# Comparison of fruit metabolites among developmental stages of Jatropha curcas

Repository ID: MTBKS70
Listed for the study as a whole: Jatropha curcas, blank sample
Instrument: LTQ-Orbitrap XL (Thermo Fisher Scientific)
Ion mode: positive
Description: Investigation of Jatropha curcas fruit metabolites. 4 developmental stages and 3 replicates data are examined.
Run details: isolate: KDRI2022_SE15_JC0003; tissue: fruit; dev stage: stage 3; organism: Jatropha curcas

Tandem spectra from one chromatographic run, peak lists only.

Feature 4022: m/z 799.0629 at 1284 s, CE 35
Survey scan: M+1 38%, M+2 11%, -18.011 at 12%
337.0778	100
319.0713	11
338.1118	10
780.9546	9
463.0328	6
272.9814	5
275.1282	5
235.0731	4
301.0701	4
245.0850	4
445.0149	4
782.0649	3
247.0676	2

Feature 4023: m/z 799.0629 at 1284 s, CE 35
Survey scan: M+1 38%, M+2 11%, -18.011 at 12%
337.0278	100
338.0837	14
319.0316	11
780.9238	10
463.0460	5
273.0353	5
275.0582	5
245.0326	4
445.0636	3
301.0324	3
234.9847	3
290.9900	3
247.1338	2
762.8842	2
782.0081	2

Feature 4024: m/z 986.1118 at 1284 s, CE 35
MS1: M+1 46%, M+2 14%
798.9257	100
780.9399	5
337.0216	2

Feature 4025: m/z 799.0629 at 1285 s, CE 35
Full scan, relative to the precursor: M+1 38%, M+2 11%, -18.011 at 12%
337.0640	100
338.0728	14
780.9745	11
319.0528	9
463.0027	6
273.0957	6
275.0767	4
245.0537	4
781.9384	4
445.0249	4
301.1028	3
339.0719	3
235.0279	3
762.9180	2
247.0748	2
263.0954	2

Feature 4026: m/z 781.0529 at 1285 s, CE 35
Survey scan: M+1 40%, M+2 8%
337.0467	100
318.9739	28
445.1262	17
245.1162	8
273.0663	8
235.0309	6
275.1497	5
301.1276	4
247.0461	4
763.0010	4
263.0767	3
291.0852	3
463.1161	2

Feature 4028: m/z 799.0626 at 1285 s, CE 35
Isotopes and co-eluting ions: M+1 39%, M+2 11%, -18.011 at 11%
337.0062	100
318.9805	11
780.9692	10
338.0776	9
462.9932	6
275.0905	5
273.0032	4
245.0234	3
301.0696	3
235.1152	3
445.0331	3
782.0236	2

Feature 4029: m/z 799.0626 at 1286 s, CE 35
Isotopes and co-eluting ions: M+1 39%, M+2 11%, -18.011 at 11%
337.0424	100
338.0521	12
319.0444	11
780.9791	10
463.0534	5
272.9948	5
275.0512	4
244.9543	4
445.0951	3
301.0554	3
782.0455	3
235.1028	3
247.0710	2

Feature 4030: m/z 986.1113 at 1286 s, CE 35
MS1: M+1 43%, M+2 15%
798.9684	100
781.0487	4
337.0745	2

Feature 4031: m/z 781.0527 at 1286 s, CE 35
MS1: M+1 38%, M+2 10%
337.0526	100
319.0195	25
338.0881	11
444.9926	11
272.9758	8
245.0509	6
235.1375	5
301.0440	5
275.1462	4
762.9261	4
320.0289	3
247.0629	3
463.0441	3
263.0118	3
291.0272	2
446.1839	2

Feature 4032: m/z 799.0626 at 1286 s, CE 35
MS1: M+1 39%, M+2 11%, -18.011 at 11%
337.0100	100
338.0483	74
339.0741	60
782.9651	30
319.0075	12
465.1397	10
321.0961	10
275.0616	10
320.0143	8
272.9427	7
247.0745	7
764.9185	7
463.0522	5
244.9909	5
301.0004	5
447.0942	4
464.0131	4
235.0334	4
274.0637	4
446.0355	4
246.0506	4
303.0557	3
747.0618	3
291.0005	3
276.0880	3
621.0323	3
445.0986	3
277.0838	2

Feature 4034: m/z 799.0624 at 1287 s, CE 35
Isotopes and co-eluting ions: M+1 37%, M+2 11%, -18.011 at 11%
337.0424	100
319.0104	11
338.0577	11
780.9178	10
272.9749	6
463.0549	6
275.0916	5
245.0740	4
301.0569	3
782.0084	3
445.0414	3
762.8591	3
235.0661	3
263.0693	2

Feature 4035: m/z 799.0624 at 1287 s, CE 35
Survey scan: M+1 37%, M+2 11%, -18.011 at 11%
337.0094	100
338.0967	12
780.8794	10
319.0059	9
463.0085	5
273.0596	5
275.0268	5
245.0627	4
445.0771	4
781.9589	3
234.9897	3
300.9936	3
339.0753	3
247.1131	2
762.8820	2

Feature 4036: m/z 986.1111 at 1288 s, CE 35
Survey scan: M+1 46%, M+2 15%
798.9456	100
781.0363	4
337.1069	2

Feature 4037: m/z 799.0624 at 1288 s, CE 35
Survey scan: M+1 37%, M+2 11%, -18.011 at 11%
337.0668	100
338.0404	14
780.9442	11
319.0614	10
463.0836	6
275.0575	5
273.0032	5
782.0347	4
245.0133	3
301.0614	3
445.0590	3
235.1333	3
339.0624	3
247.1229	2
762.8572	2
291.0240	2

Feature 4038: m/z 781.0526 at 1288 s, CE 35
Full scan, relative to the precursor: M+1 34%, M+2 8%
337.0401	100
319.0842	29
445.0869	16
273.0189	10
245.0346	7
235.0205	7
301.0847	6
275.0507	6
247.1177	4
291.0161	4
763.0112	3
463.0535	3
618.9866	2

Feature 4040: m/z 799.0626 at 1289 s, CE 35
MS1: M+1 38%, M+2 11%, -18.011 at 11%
337.0578	100
319.0784	11
338.0324	10
780.9373	10
463.0682	6
273.1110	6
275.1109	5
245.0697	4
782.0718	3
445.0660	3
301.0940	3
235.0733	3
247.0651	2
762.9855	2

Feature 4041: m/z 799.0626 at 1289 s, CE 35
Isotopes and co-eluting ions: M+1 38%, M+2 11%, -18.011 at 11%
337.0533	100
338.0662	13
780.9672	11
319.0433	10
272.9880	6
463.0997	5
275.1390	4
245.0823	4
301.0836	3
445.0529	3
781.9825	3
291.1359	3
235.0528	2
339.0905	2
247.0741	2
762.8619	2

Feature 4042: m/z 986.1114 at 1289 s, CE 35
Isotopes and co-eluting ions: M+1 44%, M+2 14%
798.9630	100
780.9398	5
337.0522	2

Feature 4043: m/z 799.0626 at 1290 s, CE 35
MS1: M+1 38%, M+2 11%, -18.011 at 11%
337.0292	100
338.0009	16
319.0902	11
780.9505	10
272.9851	5
463.0722	4
245.0732	4
445.0969	4
275.0762	4
301.0675	3
339.0134	3
235.0276	3
782.0098	3
762.9162	3
247.0295	2
262.9978	2

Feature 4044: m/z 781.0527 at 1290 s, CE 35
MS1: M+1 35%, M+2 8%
337.0321	100
319.0714	28
445.0596	13
273.0429	9
245.0591	6
275.0905	5
235.1092	5
301.0561	5
762.9381	4
263.0316	3
463.1171	3
247.1374	3
290.9261	3
618.9434	2

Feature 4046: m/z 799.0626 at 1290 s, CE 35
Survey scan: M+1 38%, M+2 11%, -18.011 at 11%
337.0572	100
780.8760	12
338.0792	11
319.0074	11
463.0577	7
272.9504	6
275.0834	5
245.0446	4
445.0295	4
235.0349	3
782.0198	3
301.0357	3
247.1332	2

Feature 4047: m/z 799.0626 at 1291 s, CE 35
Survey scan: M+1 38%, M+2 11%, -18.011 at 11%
337.0137	100
338.0481	13
780.9312	10
318.9792	10
462.9927	7
272.9617	6
275.0698	5
445.0463	4
245.0448	4
782.0344	3
301.0090	3
235.0523	3

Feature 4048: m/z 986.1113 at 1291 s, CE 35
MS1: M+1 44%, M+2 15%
798.9521	100
780.9988	5
800.0103	2

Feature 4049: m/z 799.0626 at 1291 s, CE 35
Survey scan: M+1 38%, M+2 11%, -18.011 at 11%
337.0519	100
338.0414	15
780.9249	11
318.9896	10
462.9713	6
272.9961	5
275.0777	4
781.9705	4
445.0057	4
245.1284	3
301.0705	3
339.1284	3
762.8351	3
235.1646	3
263.0264	2
247.0491	2

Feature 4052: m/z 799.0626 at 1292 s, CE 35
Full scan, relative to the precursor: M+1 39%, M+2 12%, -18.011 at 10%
337.0187	100
338.0640	11
780.9260	10
319.0621	10
273.0270	7
463.0876	6
275.0752	4
245.0177	4
782.0275	3
445.1136	3
301.0099	3
235.1046	3
762.9219	3
291.1222	2
247.0983	2

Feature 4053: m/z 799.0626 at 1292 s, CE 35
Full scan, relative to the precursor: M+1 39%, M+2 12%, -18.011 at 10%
337.0281	100
338.0327	14
319.0140	10
780.9285	9
463.0842	6
273.0776	5
275.0653	4
301.0463	4
245.0468	4
444.9774	4
782.0538	4
235.1376	3
339.0412	3
247.0846	2

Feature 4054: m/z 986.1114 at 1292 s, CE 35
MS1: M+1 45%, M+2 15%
798.9391	100
781.0486	5
337.0632	2

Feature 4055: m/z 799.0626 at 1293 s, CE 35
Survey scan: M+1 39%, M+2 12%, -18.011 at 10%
337.0433	100
338.0268	15
780.9103	11
319.0089	9
462.9927	5
275.0779	5
273.0671	5
781.9500	4
245.0822	4
444.9613	3
301.0078	3
339.0971	3
235.0688	3
762.9479	2

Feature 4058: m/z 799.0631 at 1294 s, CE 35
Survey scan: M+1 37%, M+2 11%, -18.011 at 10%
337.0198	100
318.9919	11
780.9346	11
338.0162	10
273.0059	6
275.0936	5
463.0962	5
445.1044	4
245.0702	4
782.0957	3
235.1356	3
762.9202	3
301.0250	3
247.1169	2

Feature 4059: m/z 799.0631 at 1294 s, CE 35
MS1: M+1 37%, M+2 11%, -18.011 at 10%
337.0746	100
338.0768	12
780.9828	11
319.0393	11
273.0586	5
463.0576	5
275.0952	5
245.1280	3
301.0883	3
782.0091	3
445.0285	3
247.0296	2
762.9431	2
235.0739	2

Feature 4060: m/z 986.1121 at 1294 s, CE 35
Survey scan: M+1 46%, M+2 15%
798.9637	100
780.9751	5
337.0832	2

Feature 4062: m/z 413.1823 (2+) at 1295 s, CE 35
390.3140	100
404.2818	56
399.2308	34
738.1853	20
396.2346	10
381.2797	6
249.1200	6
739.0875	6
644.2324	6
399.9396	4
678.2035	4
395.5794	4
182.0178	3
540.2206	3
286.1586	3
322.6660	2
706.1903	2
269.0759	2
376.2373	2
373.2432	2
165.1005	2

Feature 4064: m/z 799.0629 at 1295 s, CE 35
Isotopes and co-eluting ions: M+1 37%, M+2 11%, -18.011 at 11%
337.0315	100
319.1173	12
338.1497	11
780.8748	10
463.0967	6
273.0388	6
275.0527	5
245.0049	4
301.1091	4
781.9879	3
445.0415	3
235.0679	3
762.8660	2

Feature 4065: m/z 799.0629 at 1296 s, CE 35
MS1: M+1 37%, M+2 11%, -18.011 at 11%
337.0110	100
338.0859	15
780.9527	12
318.9888	10
463.0149	6
273.0197	5
275.0421	5
245.0202	4
444.9875	3
782.0912	3
301.1312	3
235.1189	3
339.0205	2
762.8852	2

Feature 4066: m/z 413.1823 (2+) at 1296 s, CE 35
390.4103	100
404.3600	46
399.4150	36
738.2230	17
396.3430	7
739.1797	7
249.0962	6
391.3017	5
381.2571	5
395.7150	5
644.2705	5
381.9339	4
400.2981	4
678.1629	3
286.1715	2
182.1171	2
405.3340	2
397.2349	2
376.4046	2
378.2969	2
322.6471	2
740.2510	2

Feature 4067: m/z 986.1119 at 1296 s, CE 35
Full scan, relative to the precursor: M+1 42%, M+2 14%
798.8925	100
780.9637	5

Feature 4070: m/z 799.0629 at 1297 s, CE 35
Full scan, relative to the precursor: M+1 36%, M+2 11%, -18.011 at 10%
337.0093	100
780.9647	10
319.0121	10
338.1521	10
463.0239	7
273.1548	5
275.0890	4
245.0640	4
444.9413	4
235.0313	3
301.1044	3
781.9980	2
763.0067	2
247.1105	2

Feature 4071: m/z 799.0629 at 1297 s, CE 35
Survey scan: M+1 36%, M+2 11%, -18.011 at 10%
337.0486	100
338.1077	13
319.0535	11
780.9565	10
273.0034	6
463.0437	5
275.0500	5
782.0118	4
245.0769	4
301.0273	4
444.9871	3
235.0710	3
247.0586	2
339.1414	2
762.9061	2

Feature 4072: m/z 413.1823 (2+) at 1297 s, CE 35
390.3786	100
404.1581	33
399.1820	24
404.8323	18
738.1742	17
399.8409	16
739.1607	8
381.4484	8
396.2800	7
391.3213	7
249.0749	5
644.2047	5
678.2989	3
182.0905	3
286.1992	3
397.2245	2
373.1367	2
376.2924	2
645.2195	2

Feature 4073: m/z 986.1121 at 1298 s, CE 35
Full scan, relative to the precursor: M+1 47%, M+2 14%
798.9537	100
781.0098	5
337.0769	2

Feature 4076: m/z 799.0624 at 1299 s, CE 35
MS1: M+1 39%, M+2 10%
337.0195	100
338.0783	12
319.0167	11
780.9793	9
275.0936	6
272.9782	6
463.0681	6
781.9624	4
445.0450	4
300.9861	4
245.0101	3
235.1075	3
291.1489	2
247.1690	2
762.9666	2

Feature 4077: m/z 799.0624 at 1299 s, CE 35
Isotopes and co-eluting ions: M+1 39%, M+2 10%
337.0558	100
338.0427	15
780.9526	11
319.0583	10
463.0448	5
273.0826	5
275.1467	5
444.9822	4
782.0726	4
245.0935	3
301.0383	3
235.0269	3
247.0347	3
762.9344	2
339.0237	2

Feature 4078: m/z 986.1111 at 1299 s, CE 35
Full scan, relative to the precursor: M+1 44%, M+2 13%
798.9276	100
780.9530	5
337.0818	2

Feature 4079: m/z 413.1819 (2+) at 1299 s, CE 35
390.3885	100
404.3469	44
399.1700	25
738.1591	18
396.0713	12
399.7720	9
739.2119	7
381.4388	7
391.3384	6
249.2018	5
644.1716	4
400.3939	3
182.1838	3
461.5979	3
397.2807	2
269.1444	2
286.1173	2
678.2062	2

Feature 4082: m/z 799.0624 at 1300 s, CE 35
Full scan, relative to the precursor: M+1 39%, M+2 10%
337.0070	100
338.0756	11
319.0245	11
780.9811	9
273.0421	5
463.0396	5
275.1397	5
301.0320	4
245.0209	4
445.0925	3
782.0112	3
235.1485	3
762.8874	2
780.3185	2
263.0346	2

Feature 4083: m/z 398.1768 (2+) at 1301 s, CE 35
375.3686	100
369.8407	42
384.3797	17
614.2622	7
376.2787	5
389.1412	5
346.7468	5
182.1332	3
378.2323	3
219.1556	3
615.2344	3
370.8726	3
389.9400	2

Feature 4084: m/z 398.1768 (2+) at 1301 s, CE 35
375.3658	100
369.8495	44
384.3549	17
376.3506	9
614.2302	7
346.8702	6
389.2661	6
370.7829	3
378.1353	2
615.2136	2
219.0884	2
182.0822	2

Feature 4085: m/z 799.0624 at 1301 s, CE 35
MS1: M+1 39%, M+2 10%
337.0347	100
338.0511	14
319.0422	10
780.9856	9
463.0186	7
275.1079	6
273.0285	5
445.0993	3
245.0969	3
235.0509	3
781.9867	3
301.0431	3
247.1427	2

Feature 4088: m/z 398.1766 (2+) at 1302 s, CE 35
375.2002	100
369.8579	59
375.8587	54
384.2811	20
614.2004	10
346.9178	8
384.9608	8
389.2882	7
219.0682	5
378.2318	4
615.1949	4
370.7892	4
182.0819	3
343.1940	3
136.0915	2
738.2287	2

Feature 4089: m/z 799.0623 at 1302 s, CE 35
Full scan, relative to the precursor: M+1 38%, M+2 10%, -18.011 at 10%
337.0623	100
338.0652	13
781.0275	9
319.0118	9
463.0234	5
275.1592	5
273.0443	5
245.0999	4
301.0072	4
444.9814	4
782.0562	3
762.9060	3
235.0161	3
263.0888	2
247.0829	2

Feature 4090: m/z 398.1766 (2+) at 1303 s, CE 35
375.3687	100
369.8353	42
384.3789	16
614.2159	7
376.3181	7
346.6876	4
389.0771	4
370.7619	3
219.0212	3
389.7750	3
615.2182	3
378.3180	2
347.4280	2
182.1048	2
